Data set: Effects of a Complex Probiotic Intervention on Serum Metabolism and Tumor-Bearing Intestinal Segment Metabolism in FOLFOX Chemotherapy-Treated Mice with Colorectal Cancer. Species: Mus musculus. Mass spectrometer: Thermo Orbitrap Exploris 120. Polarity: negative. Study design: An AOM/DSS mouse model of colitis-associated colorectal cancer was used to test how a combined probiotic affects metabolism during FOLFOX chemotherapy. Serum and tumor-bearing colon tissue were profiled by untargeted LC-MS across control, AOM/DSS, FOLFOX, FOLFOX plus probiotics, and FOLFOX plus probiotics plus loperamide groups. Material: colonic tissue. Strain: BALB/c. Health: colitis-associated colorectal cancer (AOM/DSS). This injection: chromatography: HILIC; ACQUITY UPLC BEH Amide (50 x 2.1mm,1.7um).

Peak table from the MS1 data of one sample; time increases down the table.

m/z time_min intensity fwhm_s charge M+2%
872.598 0.75 1.7e5 7 - -
280.066 0.75 1.6e5 16 - -
116.035 0.75 1.3e5 23 - -
205.028 0.76 1.5e6 23 - -
211.133 0.76 6.2e5 4 - -
172.024 0.76 5.9e5 11 - -
481.255 0.76 5.0e5 21 1 -
674.314 0.76 3.8e5 14 - -
513.200 0.76 3.8e5 9 - -
383.064 0.76 2.6e5 11 - -
170.996 0.76 1.8e5 5 - -
701.312 0.76 1.7e5 10 - -
154.014 0.76 1.6e5 11 - -
354.082 0.76 1.6e5 10 - -
897.560 0.76 1.5e5 5 - -
892.557 0.76 1.4e5 12 - -
197.006 0.76 1.4e5 9 - -
87.005 0.77 4.0e5 6 - -
72.993 0.77 3.1e5 30 - -
80.965 0.77 2.5e5 12 - -
906.535 0.77 2.3e5 11 - -
138.989 0.77 2.2e5 11 - -
346.040 0.77 2.2e5 10 - -
120.979 0.77 1.8e5 18 - -
304.028 0.77 1.6e5 14 - -
349.028 0.77 1.4e5 6 - -
85.029 0.78 1.2e6 22 - -
83.013 0.78 6.5e5 21 - -
139.982 0.78 4.5e5 11 - -
169.011 0.78 4.2e5 10 - -
128.035 0.78 3.5e5 23 - -
253.996 0.78 2.8e5 18 - -
363.067 0.78 2.3e5 9 - -
668.302 0.78 2.3e5 13 - -
316.005 0.78 2.1e5 12 - -
114.934 0.78 1.6e5 23 - -
485.201 0.78 1.5e5 5 - -
275.040 0.78 1.5e5 6 - -
190.024 0.78 1.5e5 7 - -
235.034 0.78 1.3e5 6 - -
193.001 0.78 1.2e5 6 - -
148.040 0.79 4.5e5 23 - -
537.287 0.79 1.7e5 3 - -
113.991 0.79 1.7e5 19 - -
283.005 0.79 1.2e5 5 - -
97.004 0.81 4.2e5 42 - -
238.009 0.81 3.4e5 22 - -
146.024 0.81 1.8e5 26 - -
254.000 0.81 1.6e5 4 - -
206.031 0.81 1.4e5 18 - -
471.310 0.82 3.6e5 20 - -
465.284 0.82 3.4e5 3 - -
121.999 0.82 1.6e5 4 - -
179.038 0.82 1.5e5 17 - -
956.607 0.82 1.3e5 4 - -
237.007 0.83 8.9e5 20 - -
143.071 0.83 7.7e5 3 - -
428.085 0.83 2.3e5 15 - -
386.032 0.83 2.2e5 15 - -
405.263 0.83 2.0e5 3 - -
288.011 0.83 1.7e5 17 - -
663.335 0.83 1.5e5 5 - -
292.030 0.83 1.4e5 15 - -
195.086 0.83 1.2e5 4 - -
315.001 0.84 1.3e6 15 - -
227.091 0.84 1.2e6 3 - -
383.045 0.84 9.2e5 13 - -
154.025 0.84 5.7e5 7 - -
381.029 0.84 4.0e5 15 - -
330.012 0.84 3.7e5 9 - -
201.112 0.84 2.5e5 3 - -
145.086 0.84 2.0e5 8 - -
307.029 0.84 2.0e5 4 - -
502.141 0.84 2.0e5 4 - -
305.012 0.84 1.9e5 10 - -
671.301 0.84 1.8e5 15 - -
321.082 0.84 1.7e5 13 - -
409.002 0.84 1.6e5 4 - -
297.073 0.84 1.5e5 13 - -
312.002 0.84 1.5e5 13 - -
307.066 0.84 1.3e5 11 - -
192.022 0.84 1.3e5 23 - -
145.014 0.85 9.0e5 21 - -
290.944 0.85 5.0e5 14 - -
389.057 0.85 4.9e5 5 - -
198.028 0.85 4.4e5 6 - -
297.982 0.85 3.4e5 5 - -
100.012 0.85 3.4e5 23 - -
393.028 0.85 3.3e5 5 - -
369.006 0.85 2.8e5 13 - -
417.051 0.85 2.0e5 4 - -
335.221 0.85 1.9e5 5 - -
280.029 0.85 1.7e5 14 - -
433.025 0.85 1.7e5 3 - -
94.029 0.85 1.6e5 16 - -
171.986 0.85 1.6e5 11 - -
426.029 0.85 1.5e5 3 - -
288.928 0.85 1.4e5 15 - -
402.006 0.85 1.3e5 13 - -
270.945 0.85 1.3e5 16 - -
677.303 0.85 1.2e5 9 - -
258.024 0.86 9.5e5 13 1 -
282.008 0.86 6.6e5 5 - -
255.011 0.86 3.1e5 17 - -
339.038 0.86 1.9e5 13 - -
251.040 0.86 1.5e5 13 - -
384.980 0.86 1.4e5 11 - -
270.985 0.86 1.4e5 14 - -
329.232 0.87 1.3e6 8 - -
275.051 0.87 8.5e5 15 1 -
324.073 0.87 3.7e5 6 - -
156.066 0.87 2.2e5 26 - -
355.065 0.87 1.7e5 15 - -
327.217 0.87 1.6e5 8 - -
222.963 0.87 1.6e5 15 - -
370.230 0.87 1.3e5 20 - -
503.247 0.87 1.3e5 9 - -
272.933 0.87 1.2e5 13 - -
675.296 0.88 1.3e6 13 1 -
454.279 0.88 1.3e6 3 1 -
783.575 0.88 7.6e5 2 - -
451.304 0.88 7.1e5 3 1 -
479.299 0.88 6.2e5 3 - -
257.077 0.88 5.6e5 6 - -
587.282 0.88 5.5e5 3 1 -
489.259 0.88 5.4e5 3 - -
603.253 0.88 3.9e5 3 - -
427.260 0.88 3.8e5 3 - -
331.248 0.88 3.1e5 5 - -
320.072 0.88 3.1e5 5 - -
386.107 0.88 3.0e5 3 - -
331.053 0.88 2.5e5 11 - -
204.066 0.88 2.4e5 11 - -
604.307 0.88 2.0e5 3 - -
392.227 0.88 1.9e5 5 - -
277.068 0.88 1.9e5 3 - -
308.001 0.88 1.3e5 19 - -
473.287 0.89 8.7e5 4 1 -
446.238 0.89 7.1e5 3 - -
575.267 0.89 6.9e5 3 1 -
574.285 0.89 6.7e5 4 - -
492.235 0.89 6.7e5 4 1 -
476.261 0.89 6.2e5 3 1 -
569.331 0.89 6.1e5 3 1 -
485.276 0.89 5.0e5 15 - -
541.336 0.89 4.7e5 3 - -
557.258 0.89 3.8e5 4 - -
117.928 0.89 2.8e5 19 - -
432.222 0.89 2.3e5 17 - -
142.025 0.89 2.3e5 17 - -
351.114 0.89 1.8e5 6 - -
775.535 0.89 1.8e5 3 - -
202.025 0.89 1.5e5 17 - -
497.287 0.91 6.8e5 22 - -
117.055 0.91 6.3e5 9 - -
232.975 0.91 5.5e5 7 - -
84.009 0.91 4.0e5 19 - -
147.066 0.91 3.7e5 7 - -
376.305 0.91 2.7e5 3 - -
568.249 0.91 2.5e5 7 - -
465.245 0.91 2.4e5 5 - -
116.071 0.91 2.4e5 37 - -
277.039 0.91 1.8e5 11 - -
584.222 0.91 1.8e5 9 - -
282.028 0.91 1.7e5 5 - -
468.220 0.91 1.6e5 3 - -
166.014 0.91 1.6e5 19 - -
422.188 0.91 1.4e5 5 - -
481.220 0.91 1.3e5 3 - -
90.027 0.91 1.3e5 17 - -
181.050 0.91 1.2e5 3 - -
271.074 0.92 3.2e5 4 - -
330.235 0.92 2.7e5 7 - -
673.281 0.92 2.1e5 13 - -
351.055 0.92 1.7e5 13 - -
709.317 0.92 1.4e5 3 - -
211.021 0.92 1.3e5 15 - -
181.011 0.93 3.3e5 16 - -
145.050 0.93 1.7e5 5 - -
175.024 0.94 4.4e5 18 - -
121.065 0.94 3.4e5 5 - -
356.097 0.94 2.1e5 3 - -
368.082 0.94 2.1e5 11 - -
361.052 0.94 2.0e5 5 - -
263.032 0.94 1.9e5 5 - -
225.076 0.94 1.7e5 8 - -
377.026 0.94 1.7e5 5 - -
762.581 0.94 1.6e5 16 - -
339.070 0.94 1.5e5 3 - -
247.058 0.95 4.4e5 5 - -
272.038 0.95 3.5e5 18 - -
187.037 0.95 2.5e5 5 - -
203.011 0.95 2.5e5 5 - -
235.973 0.95 2.2e5 16 - -
250.032 0.95 1.9e5 5 - -
469.256 0.95 1.5e5 14 - -
261.043 0.95 1.4e5 5 - -
511.053 0.95 1.3e5 10 - -
125.035 0.95 1.3e5 19 - -
217.970 0.95 1.2e5 5 - -
237.060 0.95 1.2e5 8 - -
131.034 0.96 5.6e5 10 - -
262.092 0.96 3.5e5 5 - -
413.055 0.96 2.3e5 15 - -
257.986 0.96 1.8e5 11 - -
366.132 0.96 1.7e5 9 - -
240.035 0.96 1.5e5 11 - -
119.016 0.96 1.4e5 19 - -
315.107 0.96 1.3e5 4 - -
219.977 0.96 1.3e5 12 - -
101.980 0.96 1.2e5 9 - -
155.001 0.97 1.4e6 23 - -
201.025 0.97 1.1e6 19 - -
113.024 0.97 8.1e5 9 - -
159.029 0.97 5.7e5 10 - -
265.066 0.97 5.3e5 5 - -
72.009 0.97 3.1e5 24 - -
376.087 0.97 2.7e5 5 - -
196.985 0.97 2.2e5 14 - -
275.012 0.97 1.5e5 5 - -
199.959 0.97 1.5e5 13 - -
212.040 0.97 1.4e5 7 - -
290.986 0.97 1.3e5 11 - -
199.021 0.97 1.3e5 7 - -
143.991 0.98 4.7e5 13 - -
207.952 0.98 2.0e5 11 - -
295.001 0.98 1.9e5 8 - -
159.965 0.98 1.8e5 14 - -
172.957 0.98 1.7e5 15 - -
183.986 0.98 1.7e5 13 - -
248.034 0.98 1.7e5 21 - -
203.022 0.98 1.6e5 17 - -
323.061 0.98 1.3e5 8 - -
311.221 0.99 1.2e6 8 1 -
217.002 0.99 9.8e5 17 - -
162.939 0.99 6.8e5 11 - -
144.030 0.99 4.2e5 13 - -
172.061 0.99 1.2e5 8 - -
114.019 1.01 4.1e5 27 - -
112.015 1.01 1.6e5 21 - -
149.045 1.03 1.3e6 7 - -
209.066 1.03 5.9e5 4 - -
209.948 1.04 9.6e5 4 - -
135.920 1.04 8.6e5 4 - -
238.048 1.04 7.5e5 5 - -
116.972 1.04 6.7e5 4 - -
154.036 1.04 3.7e5 17 - -
137.917 1.04 3.1e5 3 - -
132.946 1.04 2.4e5 3 - -
240.044 1.04 2.3e5 4 - -
118.969 1.04 2.0e5 4 - -
244.022 1.04 1.9e5 5 - -
194.056 1.04 1.9e5 23 - -
871.578 1.04 1.8e5 11 1 -
211.946 1.04 1.6e5 3 - -
317.017 1.04 1.5e5 3 - -
166.062 1.04 1.4e5 20 - -
180.016 1.04 1.4e5 15 - -
339.113 1.04 1.3e5 3 - -
449.243 1.04 1.3e5 4 - -
465.216 1.04 1.2e5 3 - -
193.024 1.04 1.2e5 15 - -
176.980 1.04 1.2e5 3 - -
121.943 1.05 6.3e5 4 - -
340.079 1.05 6.3e5 5 1 37
303.137 1.05 4.6e5 5 - -
134.047 1.05 4.2e5 5 - -
321.093 1.05 3.5e5 4 - -
843.548 1.05 3.2e5 5 - -
485.090 1.05 2.7e5 3 - -
245.006 1.05 2.5e5 7 - -
501.193 1.05 2.1e5 3 - -
153.868 1.05 2.1e5 42 - -
168.857 1.05 2.1e5 3 - -
168.033 1.05 1.9e5 5 - -
236.092 1.05 1.8e5 4 - -
171.888 1.05 1.8e5 3 - -
357.996 1.05 1.7e5 4 - -
258.054 1.05 1.6e5 5 - -
503.190 1.05 1.5e5 3 - -
130.957 1.05 1.5e5 3 - -
230.012 1.05 1.4e5 4 - -
266.043 1.05 1.4e5 3 - -
170.023 1.05 1.3e5 3 - -
199.037 1.05 1.3e5 3 - -
770.529 1.05 1.3e5 4 - -
419.219 1.06 1.3e6 5 1 32
794.544 1.06 1.3e6 5 1 -
792.528 1.06 7.4e5 6 1 -
844.560 1.06 7.0e5 5 1 -
369.227 1.06 5.6e5 23 - -
737.534 1.06 4.7e5 5 1 28
182.929 1.06 4.4e5 5 - -
817.532 1.06 4.1e5 8 - -
454.279 1.06 3.6e5 4 - -
240.019 1.06 3.0e5 9 - -
768.528 1.06 2.9e5 13 - -
409.090 1.06 2.7e5 4 - -
797.546 1.06 2.1e5 11 - -
152.883 1.06 2.0e5 3 - -
387.193 1.06 2.0e5 3 - -
840.530 1.06 2.0e5 7 1 -
842.543 1.06 1.9e5 8 - -
166.860 1.06 1.8e5 3 - -
126.987 1.06 1.5e5 7 - -
823.568 1.06 1.4e5 7 1 -
488.089 1.06 1.4e5 3 - -
324.199 1.06 1.3e5 5 - -
182.003 1.06 1.3e5 5 - -
773.530 1.06 1.2e5 9 - -
96.922 1.07 6.3e5 5 - -
367.044 1.07 5.6e5 5 - -
369.060 1.07 3.7e5 5 - -
155.910 1.07 2.7e5 8 - -
766.511 1.07 2.5e5 20 - -
146.866 1.07 2.3e5 6 - -
780.565 1.07 1.7e5 5 - -
774.540 1.07 1.2e5 9 - -
328.077 1.09 2.0e5 4 - -
1065.023 1.09 1.4e5 3 - -
200.056 1.11 5.7e5 11 - -
97.965 1.11 2.5e5 6 - -
354.984 1.11 2.5e5 4 - -
927.673 1.11 2.0e5 11 - -
840.999 1.11 2.0e5 11 - -
208.997 1.11 1.9e5 9 - -
925.012 1.11 1.5e5 9 - -
942.679 1.11 1.5e5 6 3 -
244.059 1.11 1.5e5 8 - -
782.338 1.11 1.4e5 6 - -
357.979 1.11 1.4e5 5 - -
642.327 1.11 1.4e5 3 - -
1052.342 1.11 1.3e5 4 - -
140.975 1.12 9.6e5 6 - -
70.946 1.12 8.7e5 13 - -
195.975 1.12 7.5e5 6 - -
1052.011 1.12 5.6e5 11 1 71
838.669 1.12 5.0e5 5 3 -
1050.015 1.12 4.9e5 11 1 -
694.664 1.12 4.8e5 11 - -
836.672 1.12 3.9e5 11 3 -
197.972 1.12 3.9e5 5 - -
89.969 1.12 3.2e5 8 - -
329.482 1.12 2.9e5 4 - -
874.670 1.12 2.9e5 11 - -
499.654 1.12 2.8e5 5 - -
692.668 1.12 2.8e5 7 - -
462.987 1.12 2.7e5 4 1 55
330.479 1.12 2.4e5 4 - -
676.996 1.12 2.3e5 3 - -
835.007 1.12 2.2e5 7 3 -
1049.018 1.12 2.2e5 5 - -
802.002 1.12 2.1e5 4 - -
640.330 1.12 2.0e5 5 - -
328.482 1.12 2.0e5 7 - -
801.337 1.12 1.9e5 6 - -
497.657 1.12 1.8e5 5 - -
355.983 1.12 1.8e5 5 - -
301.981 1.12 1.7e5 5 - -
1032.349 1.12 1.7e5 11 - -
515.990 1.12 1.6e5 11 - -
784.002 1.12 1.6e5 5 - -
1035.676 1.12 1.4e5 4 - -
766.667 1.12 1.4e5 6 - -
697.993 1.12 1.4e5 5 - -
731.997 1.12 1.3e5 9 - -
489.489 1.12 1.3e5 4 - -
659.995 1.12 1.3e5 3 - -
327.484 1.12 1.3e5 3 - -
407.987 1.12 1.3e5 3 - -
661.327 1.12 1.2e5 3 - -
248.979 1.12 1.2e5 3 - -
838.003 1.13 1.0e6 11 1 50
836.006 1.13 8.1e5 7 1 -
193.978 1.13 6.6e5 5 - -
72.943 1.13 5.5e5 13 - -
944.009 1.13 4.9e5 11 - -
695.330 1.13 4.9e5 5 - -
693.999 1.13 4.7e5 7 - -
87.972 1.13 4.7e5 8 - -
946.006 1.13 4.4e5 11 - -
980.010 1.13 4.3e5 11 - -
696.662 1.13 4.1e5 6 - -
693.332 1.13 3.9e5 7 - -
981.342 1.13 3.7e5 5 - -
695.996 1.13 3.6e5 11 - -
1050.682 1.13 3.6e5 11 3 -
144.969 1.13 3.1e5 5 - -
978.679 1.13 3.1e5 11 - -
982.008 1.13 3.0e5 11 - -
874.003 1.13 3.0e5 6 - -
785.001 1.13 2.7e5 7 1 48
498.988 1.13 2.7e5 11 - -
875.335 1.13 2.5e5 10 - -
697.328 1.13 2.5e5 11 - -
356.981 1.13 2.3e5 5 - -
152.035 1.13 2.1e5 15 - -
623.993 1.13 2.1e5 4 - -
872.008 1.13 2.0e5 11 - -
123.949 1.13 2.0e5 9 - -
